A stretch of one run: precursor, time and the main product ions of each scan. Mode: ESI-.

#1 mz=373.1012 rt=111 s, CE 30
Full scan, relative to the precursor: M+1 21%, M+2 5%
mz	Height
61.9885	9
68.9277	3
149.0988	3
197.0930	6
202.0577	2
202.0788	100
203.0854	45
215.1030	4

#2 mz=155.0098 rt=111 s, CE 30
mz	Height
41.9986	84
70.0256	31
74.0072	100
87.0278	25
128.0181	26

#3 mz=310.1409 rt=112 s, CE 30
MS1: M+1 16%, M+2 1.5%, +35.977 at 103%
mz	Height
202.0788	100
203.0864	46
208.1177	4
267.1542	4

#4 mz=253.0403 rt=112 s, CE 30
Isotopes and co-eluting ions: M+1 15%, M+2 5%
mz	Height
57.9757	21
156.0663	3
166.0627	3
202.0788	100
203.0860	48
235.7673	3

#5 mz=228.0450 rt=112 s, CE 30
mz	Height
57.9756	4
97.0407	7
113.0360	3
127.0142	4
127.0509	4
144.0242	10
156.0675	14
201.0710	5
202.0788	100
203.0863	54

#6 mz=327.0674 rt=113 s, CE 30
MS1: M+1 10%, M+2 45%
mz	Height
202.0788	100
202.1023	6
203.0857	49

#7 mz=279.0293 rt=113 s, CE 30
mz	Height
80.9653	9
82.9609	3
89.0337	2
101.9604	3
151.0279	3
151.0516	6
152.0357	5
166.0618	4
169.0617	11
195.0406	3
197.0573	4
198.1121	3
202.0788	100
203.0864	50

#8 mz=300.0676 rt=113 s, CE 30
mz	Height
70.9463	3
78.9591	6
96.9603	11
99.0087	13
125.0155	3
138.9712	7
180.9812	4
198.9921	28
201.8892	2
202.0788	100
203.0862	49
248.9734	4

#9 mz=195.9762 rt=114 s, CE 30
mz	Height
70.9462	4
72.9432	4
87.9728	3
89.9698	2
124.0405	3
125.0164	100
151.0512	3
152.0268	25

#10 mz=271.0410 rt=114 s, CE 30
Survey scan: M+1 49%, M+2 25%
mz	Height
54.0569	3
61.9974	3
71.9268	3
79.9813	6
110.0365	5
156.0671	5
202.0788	100
203.0859	49
225.2230	7

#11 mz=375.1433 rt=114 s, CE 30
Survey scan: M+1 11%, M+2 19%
mz	Height
52.0152	3
61.9882	4
202.0553	5
202.0788	100
203.0860	59
226.9971	4
339.1652	5

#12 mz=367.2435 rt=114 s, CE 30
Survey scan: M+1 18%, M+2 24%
mz	Height
73.9039	2
93.0904	3
201.0727	5
201.0962	3
202.0585	3
202.0788	100
203.0858	50
303.7612	3

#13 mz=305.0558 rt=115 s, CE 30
mz	Height
113.0357	7
137.0359	3
137.0714	3
143.0639	3
149.0356	4
155.0823	3
180.0785	8
201.0706	4
202.0788	100
203.0860	51
218.0524	2
225.1254	3
268.1322	3

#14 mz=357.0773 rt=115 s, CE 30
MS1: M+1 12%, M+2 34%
mz	Height
140.9765	3
202.0788	100
203.0866	51

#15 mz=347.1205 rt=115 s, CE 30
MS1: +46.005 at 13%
mz	Height
54.0111	3
80.9655	5
126.0556	4
144.0669	5
169.0627	9
195.1138	8
202.0788	100
202.1021	6
203.0862	54
207.1141	7
266.1503	35
267.1548	7
292.1306	4
310.1409	58
311.1443	12
336.0248	3

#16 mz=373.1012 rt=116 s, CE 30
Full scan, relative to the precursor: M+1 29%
mz	Height
61.9884	11
124.9662	3
181.8914	3
197.0937	4
201.0716	3
202.0788	100
202.9769	3
203.0865	55
205.8555	3
261.7153	2
301.2899	3

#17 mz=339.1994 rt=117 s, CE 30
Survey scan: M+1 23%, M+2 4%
mz	Height
172.0832	3
183.0666	3
201.0704	4
202.0552	5
202.0788	100
203.0860	46
235.1512	3

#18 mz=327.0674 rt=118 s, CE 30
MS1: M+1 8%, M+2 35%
mz	Height
143.1504	2
201.0713	3
202.0788	100
203.0859	48
227.0508	3
275.7201	3
314.2349	3

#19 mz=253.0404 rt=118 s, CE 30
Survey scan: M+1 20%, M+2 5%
mz	Height
57.9756	25
166.0624	4
202.0553	5
202.0788	100
203.0862	44

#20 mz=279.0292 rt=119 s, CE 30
mz	Height
80.9652	15
125.0349	3
130.9169	3
151.0274	3
151.0514	9
152.0352	8
166.0625	4
169.0611	14
197.0570	10
201.0725	3
202.0553	6
202.0788	100
203.0863	47
216.0618	3
241.2732	3

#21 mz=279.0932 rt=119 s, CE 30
mz	Height
80.9652	14
82.9610	3
108.0452	4
151.0512	15
152.0350	6
165.0284	4
166.0627	5
169.0618	17
195.0418	3
197.0566	9
202.0788	100
203.0857	48

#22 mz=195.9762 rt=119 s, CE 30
mz	Height
70.9461	3
72.9432	5
87.9727	3
98.0250	2
124.0405	5
125.0163	100
151.0516	3
152.0272	34
153.0301	2

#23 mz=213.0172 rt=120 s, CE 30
mz	Height
59.0138	4
85.0411	5
98.0252	3
124.0406	4
126.0571	4
151.0515	14
169.0643	3
193.8961	3
195.0409	6
202.0552	5
202.0788	100
203.0861	50

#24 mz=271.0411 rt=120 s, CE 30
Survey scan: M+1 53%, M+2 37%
mz	Height
56.9539	3
73.0389	3
97.0408	5
110.0362	8
156.0654	4
202.0788	100
202.9781	3
203.0865	42
225.2223	8
230.0236	4
254.1886	3

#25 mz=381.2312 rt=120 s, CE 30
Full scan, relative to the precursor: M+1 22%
mz	Height
96.9604	5
202.0550	6
202.0788	100
203.0858	54
381.2310	79

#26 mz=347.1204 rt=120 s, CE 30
mz	Height
80.9652	3
125.0209	3
126.0557	4
144.0677	4
169.0623	6
195.1135	5
202.0552	5
202.0788	100
203.0864	47
207.1149	6
248.1414	3
259.9147	3
266.1516	27
267.1545	7
302.6720	3
310.1406	51
311.1443	13
312.1518	3

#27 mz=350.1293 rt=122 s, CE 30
mz	Height
96.9602	4
149.0609	8
202.0788	100
203.0865	49

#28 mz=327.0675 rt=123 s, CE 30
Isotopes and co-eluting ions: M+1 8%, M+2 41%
mz	Height
73.8834	3
202.0788	100
203.0857	53
220.0814	5

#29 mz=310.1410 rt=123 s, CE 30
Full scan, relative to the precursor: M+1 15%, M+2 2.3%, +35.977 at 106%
mz	Height
105.0529	4
124.1575	3
174.9995	3
183.0140	5
202.0555	7
202.0788	100
203.0860	49
276.0805	3

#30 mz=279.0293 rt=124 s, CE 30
mz	Height
80.9653	19
82.9608	3
151.0512	12
152.0354	10
166.0635	6
169.0619	23
196.0450	4
197.0567	9
202.0788	100
203.0861	51
279.0299	3

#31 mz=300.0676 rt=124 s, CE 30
mz	Height
55.0191	3
59.9960	2
70.9462	3
78.9590	5
86.0154	3
96.9602	13
99.0087	6
138.9706	8
198.9914	32
202.0788	100
202.1022	6
203.0858	47
248.9740	6
253.2546	4

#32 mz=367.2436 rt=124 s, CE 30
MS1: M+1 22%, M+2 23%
mz	Height
202.0788	100
203.0864	44
205.9011	3
207.0559	2

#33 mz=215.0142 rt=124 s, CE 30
mz	Height
135.0445	4
136.0773	3
169.1604	4
188.0489	3
202.0788	100
203.0862	43

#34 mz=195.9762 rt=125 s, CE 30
mz	Height
70.9459	6
72.9432	5
87.9726	3
89.9698	5
98.0249	4
124.0404	6
125.0163	100
149.0357	2
151.0515	5
152.0268	40
153.0308	2

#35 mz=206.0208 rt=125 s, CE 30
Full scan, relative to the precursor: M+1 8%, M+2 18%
mz	Height
53.0214	3
90.0098	4
98.0249	5
144.0199	18
190.0026	3
202.0788	100
203.0865	51
206.0210	30

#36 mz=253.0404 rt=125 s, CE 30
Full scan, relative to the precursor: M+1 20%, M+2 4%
mz	Height
57.9756	21
67.6282	3
142.3916	3
202.0788	100
203.0864	52

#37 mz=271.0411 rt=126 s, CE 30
mz	Height
79.9814	5
84.9835	3
156.0672	5
201.0709	4
202.0788	100
203.0860	42
225.2229	11
230.0233	4
253.1802	4

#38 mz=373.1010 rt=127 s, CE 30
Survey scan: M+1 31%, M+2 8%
mz	Height
61.9886	11
129.0249	4
168.9114	3
176.9215	3
197.0938	4
202.0788	100
203.0865	58
253.9578	4

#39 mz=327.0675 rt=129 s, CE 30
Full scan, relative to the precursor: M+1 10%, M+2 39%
mz	Height
202.0788	100
203.0868	45
268.9355	4

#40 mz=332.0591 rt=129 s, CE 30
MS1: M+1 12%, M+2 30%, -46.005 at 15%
mz	Height
81.9019	3
89.9700	4
201.0711	3
202.0788	100
203.0860	43

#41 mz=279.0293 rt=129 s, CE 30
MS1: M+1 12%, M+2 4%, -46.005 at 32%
mz	Height
53.8964	3
58.9554	3
80.9649	15
113.0362	4
151.0511	16
152.0352	7
169.0615	27
195.0406	4
197.0565	14
202.0788	100
203.0863	41
279.0292	7

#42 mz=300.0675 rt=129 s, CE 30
mz	Height
56.0284	3
78.9592	7
82.8751	3
96.9599	14
99.0091	6
138.9711	5
145.9903	3
180.9815	4
198.9919	37
202.0788	100
202.1021	6
203.0860	45
248.9729	6
253.2565	4

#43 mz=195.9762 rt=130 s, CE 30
mz	Height
70.9462	6
72.9431	8
87.9729	5
89.9698	7
98.0249	3
108.0455	2
124.0406	7
125.0164	100
151.0517	6
152.0269	40
153.0308	4
169.0615	3

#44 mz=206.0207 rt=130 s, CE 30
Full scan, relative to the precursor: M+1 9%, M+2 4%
mz	Height
76.0194	4
98.0252	6
144.0203	29
160.0282	3
163.0381	4
189.0179	9
202.0788	100
203.0865	47
206.0210	48

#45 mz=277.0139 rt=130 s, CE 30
mz	Height
78.0815	3
80.9650	53
97.0407	4
134.0373	7
139.0511	7
149.0355	15
151.0518	3
166.0620	87
167.0466	4
167.0652	9
186.9106	3
194.0568	15
195.0408	54
195.0615	5
196.0426	3
202.0551	5
202.0788	100
203.0860	47

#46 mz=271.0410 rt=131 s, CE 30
mz	Height
59.0139	4
97.0407	4
98.0079	3
156.0671	6
156.8268	3
166.0630	5
183.0179	4
202.0788	100
203.0859	55
225.2221	17

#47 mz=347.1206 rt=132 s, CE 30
mz	Height
80.9652	6
169.0624	7
181.8588	3
195.1136	5
201.0698	4
202.0788	100
202.9778	3
203.0863	39
207.1139	8
266.1503	25
267.1547	8
292.1330	3
310.1411	55
311.1445	16

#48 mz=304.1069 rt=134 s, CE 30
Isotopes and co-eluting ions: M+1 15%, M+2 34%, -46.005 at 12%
mz	Height
57.0539	3
70.9463	3
89.9699	3
112.0174	3
197.0940	4
202.0788	100
203.0857	46
233.0276	4
248.3060	3
268.1289	7

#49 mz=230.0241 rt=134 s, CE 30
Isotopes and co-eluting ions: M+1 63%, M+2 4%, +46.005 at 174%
mz	Height
57.0187	2
79.9812	13
123.0564	10
139.0519	2
149.0031	6
166.0628	4
202.0788	100
203.0858	49
230.0242	13

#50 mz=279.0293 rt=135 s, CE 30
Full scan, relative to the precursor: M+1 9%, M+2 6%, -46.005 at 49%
mz	Height
80.9651	15
108.0458	3
151.0511	15
152.0357	8
166.0630	3
169.0617	25
197.0567	10
201.0708	3
202.0788	100
203.0866	46
279.0288	6

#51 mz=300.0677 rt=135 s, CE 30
mz	Height
78.9590	4
96.0166	2
96.9603	7
105.0809	2
138.9707	7
198.9916	27
201.0714	5
202.0788	100
203.0859	54

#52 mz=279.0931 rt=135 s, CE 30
mz	Height
80.9653	17
113.0350	2
151.0514	13
152.0354	7
169.0620	23
197.0573	11
202.0788	100
203.0865	52
231.9192	3

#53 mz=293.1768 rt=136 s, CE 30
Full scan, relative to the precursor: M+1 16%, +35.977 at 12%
mz	Height
71.0137	4
80.9650	2
96.9601	15
139.0182	2
202.0788	24
203.0859	11
220.1467	18
221.1545	53
222.1581	5
236.1052	59
237.1094	5
293.1791	100

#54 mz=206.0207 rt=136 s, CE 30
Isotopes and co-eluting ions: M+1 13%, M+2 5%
mz	Height
52.9583	3
66.0099	2
101.9207	3
104.1368	2
135.0437	2
144.0207	20
145.0269	3
149.8303	2
163.0378	3
167.1101	2
168.9729	2
189.0182	7
197.0238	2
201.0732	3
202.0788	100
202.1026	4
203.0864	44
206.0210	38

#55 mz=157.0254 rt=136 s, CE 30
mz	Height
41.9986	31
51.0700	14
96.9595	15
113.0607	100
136.0254	13
141.0462	34
155.0602	14

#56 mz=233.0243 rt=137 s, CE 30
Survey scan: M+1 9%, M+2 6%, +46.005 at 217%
mz	Height
79.9813	7
139.1086	3
162.0564	5
190.0250	3
202.0573	3
202.0788	100
202.1024	7
203.0860	48
224.0100	3
225.7460	3
233.0245	10

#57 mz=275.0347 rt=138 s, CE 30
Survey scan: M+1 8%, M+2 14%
mz	Height
80.9651	43
97.0408	3
97.1266	3
121.0302	4
124.0403	4
127.1130	5
134.0380	7
139.0513	3
149.0358	8
151.0519	4
166.0622	76
167.0657	8
194.0573	12
195.0407	34
202.0788	100
202.1026	6
203.0861	42
233.1545	3

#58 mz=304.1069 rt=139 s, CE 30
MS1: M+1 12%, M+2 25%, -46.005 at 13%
mz	Height
55.9126	3
72.9435	3
75.9646	3
92.9283	3
113.0358	3
134.8593	2
143.0842	3
180.0775	4
197.0928	3
202.0556	6
202.0788	100
202.1024	5
203.0862	43
203.1378	3
268.1304	6

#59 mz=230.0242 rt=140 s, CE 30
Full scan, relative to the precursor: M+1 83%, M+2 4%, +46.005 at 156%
mz	Height
79.9814	18
97.0414	3
123.0563	15
149.0030	8
166.0629	6
200.0595	3
202.0788	100
202.1024	5
203.0860	47
230.0251	13

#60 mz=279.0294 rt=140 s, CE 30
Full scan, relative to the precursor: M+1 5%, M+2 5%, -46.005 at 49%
mz	Height
80.9652	19
110.9534	3
141.0669	4
151.0514	17
152.0355	11
166.0625	3
169.0616	34
170.0643	3
187.1534	3
197.0564	15
202.0587	2
202.0788	100
202.1024	5
203.0864	42
212.2339	3
279.0279	5

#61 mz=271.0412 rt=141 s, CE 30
mz	Height
54.0593	3
97.0415	5
116.1586	3
143.9040	3
156.0671	4
200.0518	5
202.0585	2
202.0788	100
203.0865	55
225.2227	8

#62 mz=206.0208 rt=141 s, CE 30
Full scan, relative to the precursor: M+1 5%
mz	Height
52.0035	3
65.9986	4
69.1003	3
144.0208	15
163.0376	7
189.0191	9
201.0703	3
202.0788	100
202.1024	6
203.0863	52
206.0207	37

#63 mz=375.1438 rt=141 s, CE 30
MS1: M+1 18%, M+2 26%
mz	Height
202.0581	2
202.0788	100
203.0862	45
209.0930	4
309.9384	3
339.1690	6

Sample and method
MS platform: Thermo Orbitrap Exploris 120
Preparation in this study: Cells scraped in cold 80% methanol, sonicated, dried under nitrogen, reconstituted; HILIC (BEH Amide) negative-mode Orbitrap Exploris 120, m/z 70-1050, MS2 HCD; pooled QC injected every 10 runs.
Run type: pooled QC
This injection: material: Tumor cells; chromatography: HILIC; ACQUITY UPLC BEH Amide (150 x 2.1 mm, 1.7 μm)
Study: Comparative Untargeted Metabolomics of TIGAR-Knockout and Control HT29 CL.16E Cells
